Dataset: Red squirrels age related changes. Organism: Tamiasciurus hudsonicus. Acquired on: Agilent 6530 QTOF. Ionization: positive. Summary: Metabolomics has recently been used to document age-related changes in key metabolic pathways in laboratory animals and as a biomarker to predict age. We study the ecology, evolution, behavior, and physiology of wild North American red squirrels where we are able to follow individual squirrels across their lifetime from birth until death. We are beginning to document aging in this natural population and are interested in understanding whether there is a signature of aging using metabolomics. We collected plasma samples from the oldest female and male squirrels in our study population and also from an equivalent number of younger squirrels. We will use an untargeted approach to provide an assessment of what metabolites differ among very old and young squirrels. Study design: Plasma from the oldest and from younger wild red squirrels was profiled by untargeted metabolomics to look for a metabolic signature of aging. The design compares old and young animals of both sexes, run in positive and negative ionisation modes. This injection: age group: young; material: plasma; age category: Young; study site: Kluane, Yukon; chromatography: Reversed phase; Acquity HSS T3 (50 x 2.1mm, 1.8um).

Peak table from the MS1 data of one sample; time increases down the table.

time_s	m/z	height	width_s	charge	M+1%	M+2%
40	320.209	4.4e3	3	-	-	-
40	104.052	3.7e3	3	-	-	-
41	765.172	5.3e3	3	-	-	-
41	823.130	3.1e3	2	-	-	-
42	162.054	1.1e4	3	-	-	-
42	383.114	7.8e3	5	-	-	-
42	152.140	3.2e3	2	-	-	-
43	249.154	1.4e4	5	-	-	-
43	73.028	5.5e3	4	-	-	-
43	212.972	4.5e3	4	-	-	-
43	178.999	3.4e3	4	-	-	-
44	119.014	1.9e4	4	-	-	-
44	76.074	1.6e4	5	1	6	-
44	65.005	5.9e3	3	-	-	-
44	161.005	4.7e3	3	-	-	-
44	95.010	1.2e4	4	-	-	-
44	198.084	5.2e3	4	-	-	-
45	258.979	5.4e3	3	-	-	-
45	439.041	4.2e3	4	-	-	-
45	129.018	3.1e3	5	-	-	-
45	145.035	3.4e3	6	-	-	-
46	157.045	3.4e3	8	-	-	-
47	171.028	8.1e3	3	-	-	-
47	193.009	3.9e3	5	-	-	-
47	194.026	3.0e3	3	-	-	-
48	178.995	4.0e3	3	-	-	-
48	141.958	3.2e3	7	-	-	-
49	157.011	3.8e3	8	-	-	-
50	194.025	4.2e3	14	-	-	-
51	276.108	7.3e3	14	-	-	-
51	286.116	6.7e3	5	1	26	-
51	113.030	4.6e3	7	-	-	-
51	169.053	3.5e3	4	-	-	-
52	91.040	5.6e3	4	-	-	-
52	113.027	4.0e3	4	-	-	-
52	63.046	3.0e3	4	-	-	-
53	162.054	6.7e3	4	-	-	-
53	143.117	3.2e3	7	-	-	-
53	254.123	1.9e4	6	-	-	-
53	84.045	1.9e4	4	-	-	-
53	227.087	4.2e3	5	-	-	-
53	155.044	4.2e3	9	-	-	-
53	175.116	3.6e3	17	-	-	-
53	141.071	3.3e3	8	-	-	-
54	55.055	1.6e4	6	-	-	-
54	219.097	6.7e3	5	1	14	-
54	259.095	7.5e3	3	-	-	-
54	128.070	3.5e3	15	-	-	-
56	186.107	3.0e3	4	-	-	-
56	74.025	8.1e3	6	-	-	-
56	289.097	5.2e3	7	-	-	-
56	189.125	4.9e3	4	-	-	-
57	267.060	6.2e3	8	-	-	-
57	245.077	3.4e3	7	-	-	-
57	204.064	1.8e4	7	-	-	-
58	266.124	9.8e3	6	-	-	-
58	184.085	6.8e3	12	-	-	-
59	263.198	9.4e3	12	1	17	-
59	166.060	7.4e3	9	-	-	-
59	187.060	5.7e3	5	-	-	-
59	181.006	5.3e3	6	-	-	-
59	262.129	1.4e4	4	1	17	-
59	172.042	9.4e3	16	-	-	-
59	233.984	6.0e3	14	-	-	-
59	91.041	5.7e3	5	-	-	-
59	102.056	4.7e3	6	-	-	-
60	286.097	1.2e4	5	-	-	-
60	305.208	1.1e4	4	1	19	-
60	56.051	5.7e3	5	-	-	-
60	113.033	4.0e3	8	-	-	-
60	110.014	3.8e3	14	-	-	-
60	63.046	3.1e3	5	-	-	-
60	205.035	9.4e3	13	-	-	-
60	233.011	8.3e3	4	-	-	-
60	231.099	8.3e3	5	-	-	-
61	169.038	1.2e4	6	-	-	-
61	157.048	6.7e3	8	-	-	-
61	119.020	1.5e4	5	1	7	-
61	95.012	1.0e4	6	1	6	-
61	168.099	6.2e3	8	-	-	-
61	73.030	4.8e3	5	-	-	-
62	65.007	5.3e3	5	-	-	-
62	171.029	4.7e3	6	-	-	-
62	161.014	4.6e3	4	-	-	-
62	154.047	3.7e3	11	-	-	-
62	124.041	1.3e4	7	-	-	-
63	116.107	5.6e3	8	-	-	-
63	237.000	3.9e3	7	-	-	-
63	58.067	3.1e3	6	-	-	-
64	128.108	1.0e4	10	-	-	-
64	129.018	4.4e3	3	-	-	-
64	145.033	6.7e3	13	-	-	-
64	143.067	4.0e3	14	-	-	-
65	125.023	1.7e4	4	-	-	-
65	197.987	5.0e3	4	-	-	-
65	156.070	4.8e3	15	-	-	-
66	147.008	8.5e3	3	-	-	-
68	404.178	1.0e4	7	1	31	-
68	143.037	5.8e3	4	-	-	-
68	202.110	3.4e3	7	-	-	-
